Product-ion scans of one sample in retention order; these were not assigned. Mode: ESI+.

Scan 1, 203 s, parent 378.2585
strong (>30%): 199.1327 318.2275
medium (5-30%): 200.1360 319.2255 109.1021
weak (<5%): 155.1085

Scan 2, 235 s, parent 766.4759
strong (>30%): 766.4777
medium (5-30%): 572.3673 528.3394 484.3095 616.3891 334.2195 440.2898 660.4085 661.4111
weak (<5%): 290.1962 573.3576

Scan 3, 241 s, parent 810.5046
strong (>30%): 810.5060
medium (5-30%): 616.3859 572.3672 528.3322 484.3108 660.4185 573.3614 485.3194 396.2616 529.3308 617.3889

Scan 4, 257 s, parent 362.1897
strong (>30%): 362.1904
medium (5-30%): 301.0942 196.1351 227.0576 263.0712

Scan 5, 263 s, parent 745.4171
strong (>30%): 745.4186

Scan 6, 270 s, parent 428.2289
strong (>30%): 428.2295

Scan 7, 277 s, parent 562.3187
strong (>30%): 562.3191
weak (<5%): 133.0896

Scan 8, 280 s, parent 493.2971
strong (>30%): 493.2971
medium (5-30%): 491.2609 491.7653 177.1109 133.0851 196.0827 391.1841 144.0764 263.1290 469.2456

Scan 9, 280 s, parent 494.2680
strong (>30%): 494.2690
medium (5-30%): 177.1108 491.7613 491.2476
weak (<5%): 277.0886

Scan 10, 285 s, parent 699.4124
strong (>30%): 699.4116

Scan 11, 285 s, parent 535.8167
strong (>30%): 177.1129 133.0869 144.0768 221.1364

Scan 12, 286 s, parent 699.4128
strong (>30%): 699.4130

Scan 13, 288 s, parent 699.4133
strong (>30%): 699.4153
weak (<5%): 697.3950 696.3880

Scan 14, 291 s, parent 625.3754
strong (>30%): 625.3733
weak (<5%): 622.0324

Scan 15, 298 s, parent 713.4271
strong (>30%): 713.4291

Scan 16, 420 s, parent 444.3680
strong (>30%): 307.2622 444.3660
medium (5-30%): 308.2655 325.2716 99.0443 245.2260 263.2360
weak (<5%): 326.2764 133.1009 109.1012 161.1320 95.0853 123.1159 147.1175

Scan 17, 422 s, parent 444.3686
strong (>30%): 307.2625 444.3673
medium (5-30%): 308.2657 99.0450 325.2733 245.2252 263.2369 109.1014 147.1172 133.1006
weak (<5%): 121.1014 123.1162 175.1480 107.0867 95.0869 119.0855 149.1310 323.2546

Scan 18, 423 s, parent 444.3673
strong (>30%): 307.2610 444.3640
medium (5-30%): 308.2651 323.2559 325.2698 245.2270 115.9643 99.0437 263.2356 324.2587 147.1166 161.1389 442.3463 246.2230 153.0886 105.0697 137.1382 175.1447 121.0990

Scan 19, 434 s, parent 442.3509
strong (>30%): 323.2561
medium (5-30%): 324.2592 442.3449 325.2706 153.1270 113.9635
weak (<5%): 99.0417 135.1144

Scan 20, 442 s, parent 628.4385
strong (>30%): 628.4385
weak (<5%): 626.4249

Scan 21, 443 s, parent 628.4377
strong (>30%): 628.4373
weak (<5%): 626.4350

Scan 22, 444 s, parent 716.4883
strong (>30%): 716.4926
weak (<5%): 715.4724

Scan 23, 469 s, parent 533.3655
strong (>30%): 533.3627
medium (5-30%): 532.8371

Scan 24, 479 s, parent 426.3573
strong (>30%): 307.2621
medium (5-30%): 308.2656 426.3570 332.0992 95.0854
weak (<5%): 109.1013

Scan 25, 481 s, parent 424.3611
strong (>30%): 322.3073 307.2617
medium (5-30%): 323.3114 308.2648 332.1003 309.2690 95.0847
weak (<5%): 109.1000 123.1144

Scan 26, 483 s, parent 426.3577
strong (>30%): 307.2615 322.3084 323.3121
medium (5-30%): 308.2646 426.3564 324.3120 109.1009
weak (<5%): 309.2678 332.0990 95.0862

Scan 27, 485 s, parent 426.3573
strong (>30%): 307.2604 322.3098
medium (5-30%): 426.3529 323.3101 308.2648 309.2670
weak (<5%): 332.1013

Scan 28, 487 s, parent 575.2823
strong (>30%): 575.2822
medium (5-30%): 455.3304 495.3255
weak (<5%): 496.3184

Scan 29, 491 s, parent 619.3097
strong (>30%): 619.3078
medium (5-30%): 499.3562
weak (<5%): 500.3607 539.3480 177.1136

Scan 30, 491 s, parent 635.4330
strong (>30%): 635.4319
medium (5-30%): 133.0870 556.4440 177.1122
weak (<5%): 539.4118

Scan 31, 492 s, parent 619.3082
strong (>30%): 619.3102
medium (5-30%): 499.3571
weak (<5%): 177.1118

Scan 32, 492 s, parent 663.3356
strong (>30%): 663.3357
medium (5-30%): 543.3832
weak (<5%): 561.4053 280.2633 563.3976 545.3871 544.3839

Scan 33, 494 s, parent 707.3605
strong (>30%): 707.3599
medium (5-30%): 587.4094
weak (<5%): 607.4296 606.4322 605.4115

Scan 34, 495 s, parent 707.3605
strong (>30%): 707.3602
weak (<5%): 607.4281 587.4078 605.4272 704.4934 705.4857

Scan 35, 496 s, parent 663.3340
strong (>30%): 663.3346
medium (5-30%): 661.4653 280.2596 543.3818 177.1111
weak (<5%): 660.4581 133.0887

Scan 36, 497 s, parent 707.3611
strong (>30%): 707.3597
medium (5-30%): 607.4280
weak (<5%): 587.4019 605.4227 606.4152 704.4957 588.4039 133.0839

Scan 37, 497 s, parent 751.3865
strong (>30%): 751.3867
medium (5-30%): 651.4575 649.4491
weak (<5%): 177.1072 650.4398 652.4441

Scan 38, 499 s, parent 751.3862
strong (>30%): 751.3845
medium (5-30%): 651.4538
weak (<5%): 748.5141 650.4578

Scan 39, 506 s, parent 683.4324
strong (>30%): 683.4331
weak (<5%): 605.4191

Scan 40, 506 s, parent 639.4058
strong (>30%): 639.4067
weak (<5%): 553.3010

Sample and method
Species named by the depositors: Homo sapiens
Acquired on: maXis
Preparation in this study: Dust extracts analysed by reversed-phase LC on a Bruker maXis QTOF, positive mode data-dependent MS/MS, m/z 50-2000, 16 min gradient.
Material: child mattress dust
Health: no asthma
Project: Mattress Dust
